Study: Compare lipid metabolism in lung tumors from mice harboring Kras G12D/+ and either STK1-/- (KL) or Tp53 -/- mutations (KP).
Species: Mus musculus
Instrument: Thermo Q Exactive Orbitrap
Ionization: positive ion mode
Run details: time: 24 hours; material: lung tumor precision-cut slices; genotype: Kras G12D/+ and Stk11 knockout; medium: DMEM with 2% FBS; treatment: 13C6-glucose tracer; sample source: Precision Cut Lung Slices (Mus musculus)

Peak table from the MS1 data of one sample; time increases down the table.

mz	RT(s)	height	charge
852.684	862	2.5e6	-
634.573	862	8.7e5	-
628.551	862	4.0e6	-
569.582	862	1.8e6	-
758.384	862	9.3e5	-
1132.044	862	7.3e5	-
567.575	863	2.3e6	1
552.574	863	1.3e6	-
635.574	863	1.3e6	-
636.639	863	1.1e6	1
564.565	863	1.0e6	-
553.578	863	9.4e5	-
588.615	863	7.5e5	-
540.534	863	3.4e6	1
549.564	863	2.9e6	1
551.571	863	1.7e6	-
583.598	863	1.3e6	-
1225.139	863	1.1e6	1
543.544	863	1.1e6	-
561.555	863	9.0e5	1
554.581	863	8.1e5	-
652.642	864	3.3e6	1
558.544	864	2.9e6	1
634.631	864	2.6e6	1
547.558	864	2.5e6	1
565.568	864	2.2e6	-
584.601	864	1.8e6	1
878.700	864	1.7e6	1
586.608	864	1.7e6	1
545.551	864	1.6e6	1
1319.236	864	1.6e6	-
654.649	864	1.6e6	1
582.594	864	1.5e6	-
593.491	864	1.5e6	1
566.571	864	1.4e6	-
580.588	864	1.3e6	1
563.561	864	1.3e6	-
867.731	864	9.8e5	-
578.581	864	8.9e5	-
1298.258	864	8.3e5	-
631.566	864	5.7e6	1
606.618	864	2.5e6	1
867.665	864	1.3e6	-
947.728	864	1.0e6	-
570.585	864	9.9e5	-
888.838	864	9.2e5	-
1316.207	864	9.0e5	1
1579.377	864	8.2e5	1
565.546	864	7.9e5	1
876.647	866	4.1e6	1
943.715	866	1.5e6	-
866.661	866	2.6e6	-
920.852	866	2.5e6	1
601.517	866	1.4e6	1
889.787	866	1.1e6	-
956.809	866	7.9e5	-
887.780	867	5.0e6	-
861.743	867	1.2e6	-
902.760	868	2.4e6	1
854.698	868	1.8e6	1
839.789	868	8.1e5	-
958.787	869	1.4e6	-
675.532	869	7.7e5	-
670.577	869	7.6e6	-
656.634	869	5.2e6	1
674.644	870	7.8e6	1
821.729	870	6.5e6	1
919.849	870	3.8e6	-
638.676	870	3.5e6	1
771.684	870	2.4e6	1
831.763	870	1.9e6	1
632.654	870	1.5e6	1
650.716	870	1.2e6	1
654.729	870	1.0e6	1
696.626	870	9.9e5	1
636.669	870	3.2e6	1
642.689	870	2.8e6	1
644.696	870	2.0e6	1
652.723	870	1.4e6	1
830.759	870	7.9e5	-
643.597	871	6.7e6	1
839.698	871	5.2e6	1
640.682	871	4.2e6	1
634.662	871	2.4e6	1
825.743	871	2.1e6	1
646.611	871	1.4e6	1
835.776	871	1.4e6	1
646.703	871	1.3e6	1
962.798	871	8.9e5	-
940.676	871	7.4e5	1
884.770	871	5.6e6	1
608.560	871	5.5e6	1
645.543	871	3.2e6	1
693.613	871	1.1e6	-
690.603	872	5.5e6	1
955.843	872	5.5e6	-
888.783	872	3.0e6	-
623.561	872	1.6e6	-
829.756	872	1.3e6	-
957.852	872	1.8e6	1
